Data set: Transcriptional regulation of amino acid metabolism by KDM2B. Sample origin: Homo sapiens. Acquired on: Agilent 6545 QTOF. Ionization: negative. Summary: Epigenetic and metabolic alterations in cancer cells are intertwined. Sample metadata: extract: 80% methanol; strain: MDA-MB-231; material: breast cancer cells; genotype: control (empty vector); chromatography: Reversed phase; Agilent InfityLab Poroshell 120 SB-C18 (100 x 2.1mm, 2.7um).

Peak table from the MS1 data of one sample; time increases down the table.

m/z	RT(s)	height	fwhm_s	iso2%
306.0763	274	4.8e4	5	-
289.0582	275	9.2e4	203	-
360.0867	276	3.8e4	5	-
186.0763	276	3.7e4	6	-
405.1456	276	3.6e4	4	-
279.0840	278	6.3e4	4	-
146.0255	278	6.4e4	24	-
380.1831	279	1.6e5	4	3
102.9553	279	8.8e4	24	-
223.8484	280	6.0e4	23	-
491.1829	280	1.1e5	4	-
267.0211	281	6.1e4	6	-
185.0559	282	2.0e5	7	-
161.0446	282	1.5e5	5	-
357.0887	282	1.3e5	4	4
197.0558	282	1.2e5	6	-
229.1555	282	6.8e4	4	-
133.0301	282	9.9e4	249	-
196.0344	283	3.6e4	170	-
233.0964	283	1.2e5	4	-
170.8321	284	5.1e4	27	-
481.1080	284	9.6e4	5	7
161.0253	285	8.6e4	17	-
179.8407	285	3.5e4	24	-
205.8391	286	3.9e4	24	-
177.8438	286	3.5e4	23	-
160.8407	286	8.8e4	26	-
221.8510	286	6.3e4	23	-
192.0329	287	5.7e4	5	-
206.0483	287	5.1e4	4	-
176.0374	287	3.6e5	5	-
305.0491	287	4.8e4	16	-
432.1082	288	8.6e4	4	-
164.0238	288	3.8e4	117	-
431.0878	288	3.7e4	4	-
194.0347	289	1.7e5	226	-
130.0497	289	4.2e4	66	-
454.6446	290	8.0e4	5	-
822.4026	290	5.0e4	4	15
204.0871	290	3.3e5	4	-
287.0808	292	3.5e4	4	-
258.1459	292	1.3e5	4	-
162.8380	292	8.6e4	27	-
385.2571	292	7.7e4	4	-
229.8818	292	4.0e4	23	-
305.0809	293	1.5e5	3	-
249.0204	293	4.1e4	24	-
236.0925	293	1.5e5	4	-
241.0104	293	5.5e4	54	-
168.8352	293	3.6e4	66	-
204.0166	294	1.2e5	5	-
176.0243	295	1.1e5	5	-
232.0644	295	3.7e4	5	-
502.2521	296	1.9e5	4	5
382.1010	296	1.3e5	4	-
207.9306	296	3.7e4	115	-
165.0204	296	1.4e5	103	-
390.1336	297	8.3e4	4	-
143.0701	299	1.6e5	5	-
231.0658	299	2.8e5	4	-
187.0602	299	1.5e5	6	-
229.0722	299	7.4e4	5	-
185.0420	299	5.3e4	4	-
434.2139	299	5.2e4	4	-
274.0769	299	4.9e4	4	-
275.0724	299	4.7e4	4	-
421.1728	299	3.7e4	4	-
230.0692	300	1.9e5	5	-
365.1357	301	1.3e5	5	-
103.0386	301	7.5e4	4	-
179.0168	301	4.9e4	4	-
491.1260	301	3.7e4	4	-
249.0875	302	3.7e5	4	-
429.1543	302	2.1e5	4	-
279.0209	302	1.5e5	4	34
333.0402	302	1.2e5	5	-
144.0654	302	9.7e4	3	-
301.0597	302	8.2e4	4	-
189.0179	302	7.0e4	122	-
287.0444	302	5.2e4	5	-
316.1513	302	5.0e4	4	-
401.1120	302	4.3e4	5	28
247.0457	302	4.1e4	3	-
142.0650	302	4.0e4	3	-
445.1282	302	3.7e4	4	-
261.0416	302	3.3e5	8	-
221.0924	302	1.7e5	3	-
190.0180	302	1.2e5	6	-
147.0285	302	1.1e5	6	-
349.0133	302	7.3e4	5	14
220.0292	302	7.2e4	23	-
235.0219	302	6.8e4	31	-
188.0215	302	6.4e4	42	-
354.5358	302	4.5e4	4	-
337.1039	304	5.1e4	4	-
364.1521	305	4.5e4	4	-
268.0829	305	7.1e4	4	-
401.1684	306	8.6e4	4	-
225.9986	306	3.5e4	10	-
293.1507	306	1.6e5	3	-
195.8100	308	3.5e5	34	-
199.8043	308	2.1e5	34	-
229.8817	308	3.7e4	125	-
229.1555	309	1.5e5	4	-
201.8015	309	4.2e4	34	-
144.0338	309	7.1e4	25	-
146.0255	309	5.2e4	45	-
481.1937	309	3.6e4	4	-
249.0380	312	1.1e5	5	-
345.1783	312	8.4e4	4	-
295.0604	313	9.5e4	4	-
135.0440	313	9.5e4	4	-
294.0644	313	8.8e4	4	-
146.9373	313	8.6e4	5	-
390.1341	313	7.2e4	4	7
305.9152	313	5.4e4	4	-
239.0091	313	4.3e4	4	-
171.0112	314	1.2e5	5	-
147.0285	314	8.1e4	2	-
208.0606	314	3.9e4	4	-
318.1671	315	3.8e4	4	-
301.0961	315	3.7e4	4	-
504.2141	316	6.4e4	3	-
158.0810	317	7.8e4	4	-
319.0961	318	4.7e4	4	-
227.1031	318	2.2e5	4	-
223.8484	318	5.7e4	34	-
127.0388	318	4.0e4	11	-
99.0436	319	9.6e4	3	-
221.8510	319	6.0e4	32	-
197.0479	320	6.4e4	4	-
346.1614	320	4.4e4	4	-
469.1398	320	4.1e4	4	-
248.0245	322	4.6e4	7	-
302.1354	322	6.2e4	5	-
226.0307	322	4.9e4	4	-
142.0497	323	5.6e4	6	-
352.8930	323	5.4e4	4	36
258.0417	323	4.9e4	4	-
188.0377	323	7.1e4	3	-
350.8963	323	5.3e4	4	-
148.0424	323	4.4e4	4	-
422.1930	324	1.7e5	4	5
220.0645	324	1.3e5	4	-
542.2613	324	5.1e4	4	7
206.0487	325	8.9e4	7	-
308.1349	326	5.7e4	4	-
291.0989	327	1.6e5	4	-
411.1895	327	1.3e5	7	-
330.1668	327	1.2e5	4	-
99.0073	327	4.6e4	27	-
157.0497	332	1.7e5	7	-
144.0654	332	2.8e5	6	-
260.0456	332	7.0e4	48	-
146.9373	334	8.9e4	33	-
388.1730	334	5.9e4	4	-
98.0597	335	1.4e5	3	-
158.0810	335	2.7e5	4	-
265.1327	335	1.1e5	4	-
250.0752	335	7.9e4	5	-
300.9038	335	7.0e4	5	64
171.0653	335	6.4e4	60	-
178.0335	335	5.8e4	5	-
267.0812	336	8.4e4	4	-
284.0707	338	4.4e4	4	-
215.0556	339	3.8e4	4	-
296.0822	339	1.3e5	4	6
188.0216	339	5.4e4	23	-
235.0219	339	7.4e4	33	-
358.0828	339	3.6e4	6	-
290.1145	339	3.5e4	3	-
293.1507	340	4.6e4	4	-
125.0594	341	4.2e4	10	-
144.0654	342	2.3e5	5	-
137.0232	342	9.0e4	8	-
279.0983	342	3.9e4	3	-
252.0875	342	1.7e5	4	-
427.1243	342	4.3e4	4	-
176.0243	343	7.1e4	17	-
135.0093	343	4.0e4	115	-
500.2058	344	3.6e4	3	-
215.0556	344	3.6e4	3	-
491.6452	344	5.8e4	5	-
615.2091	345	6.0e4	4	-
233.0300	346	4.2e4	77	-
525.1658	346	7.7e4	4	-
419.2421	346	5.5e4	4	-
331.1411	347	4.2e4	5	-
516.1765	347	3.9e4	4	-
197.0422	348	2.0e5	6	-
235.0796	349	1.1e5	4	-
187.0134	349	9.2e4	5	-
85.0643	349	3.6e4	5	-
161.0446	350	6.6e4	315	-
215.0918	350	3.5e4	4	-
144.0338	351	5.1e4	26	-
188.0920	351	3.2e5	4	-
333.0920	351	2.3e5	4	-
215.0818	353	1.4e5	4	-
220.0292	353	6.6e4	30	-
